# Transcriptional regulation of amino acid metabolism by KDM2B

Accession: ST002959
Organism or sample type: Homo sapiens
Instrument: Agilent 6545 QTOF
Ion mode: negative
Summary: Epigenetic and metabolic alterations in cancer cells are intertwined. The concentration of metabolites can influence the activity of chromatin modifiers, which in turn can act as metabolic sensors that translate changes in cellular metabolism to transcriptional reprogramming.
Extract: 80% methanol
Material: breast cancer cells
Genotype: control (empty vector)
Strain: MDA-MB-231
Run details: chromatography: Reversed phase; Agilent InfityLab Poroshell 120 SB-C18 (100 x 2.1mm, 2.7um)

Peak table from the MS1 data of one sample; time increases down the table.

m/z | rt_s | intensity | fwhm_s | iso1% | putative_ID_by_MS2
430.0833 | 116 | 6.5e5 | 4 | 16 |
174.0395 | 116 | 4.2e5 | 6 | - |
128.0340 | 116 | 1.8e8 | 6 | 6 |
257.0772 | 116 | 1.2e7 | 4 | 12 | C10H13N2O6-
279.0595 | 116 | 7.6e6 | 4 | 10 |
226.0114 | 116 | 1.5e6 | 6 | 7 | C5H9NO7P-
232.0266 | 116 | 5.7e5 | 5 | - |
197.8068 | 118 | 1.4e6 | 7 | 3 |
195.8100 | 118 | 1.1e6 | 7 | - |
288.8763 | 118 | 8.8e5 | 8 | 6 |
422.0880 | 118 | 9.2e6 | 9 | 15 |
173.0081 | 118 | 2.4e6 | 4 | - |
444.0698 | 118 | 1.2e6 | 9 | 17 |
160.0602 | 119 | 2.0e6 | 4 | - |
378.0978 | 121 | 3.0e6 | 5 | 15 |
485.1013 | 121 | 8.6e5 | 5 | 19 |
217.1186 | 121 | 2.7e6 | 4 | 9 |
611.1444 | 123 | 2.4e7 | 5 | 24 |
633.1259 | 123 | 2.2e6 | 6 | 24 |
188.0553 | 124 | 8.9e7 | 6 | 8 |
377.1202 | 124 | 2.2e6 | 4 | - |
144.0653 | 124 | 1.2e6 | 6 | - |
399.1015 | 124 | 1.1e6 | 4 | 18 |
256.0432 | 124 | 8.9e5 | 6 | 9 |
115.0022 | 125 | 6.3e6 | 7 | 4 |
318.0759 | 125 | 8.0e5 | 4 | - | C11H16N3O6S-
170.0448 | 125 | 7.7e5 | 6 | 8 |
246.0147 | 125 | 7.1e5 | 6 | 9 |
208.0274 | 126 | 7.2e5 | 6 | 7 | C6H10NO5S-
362.1026 | 126 | 5.7e5 | 5 | 13 |
432.1252 | 126 | 4.6e5 | 4 | 17 |
243.0614 | 127 | 1.8e6 | 5 | 11 |
151.0249 | 127 | 9.0e5 | 4 | 5 |
180.0656 | 128 | 1.6e7 | 4 | 10 |
289.0673 | 128 | 1.8e6 | 5 | 10 |
279.0385 | 128 | 1.8e6 | 4 | 9 |
383.1220 | 128 | 1.7e6 | 4 | 22 | C18H20N2NaO6-
361.1405 | 128 | 1.2e6 | 4 | - | C18H21N2O6-
248.0535 | 128 | 1.0e6 | 6 | 12 | C10H11NNaO5-
196.0604 | 128 | 5.6e5 | 4 | 9 | C9H10NO4-
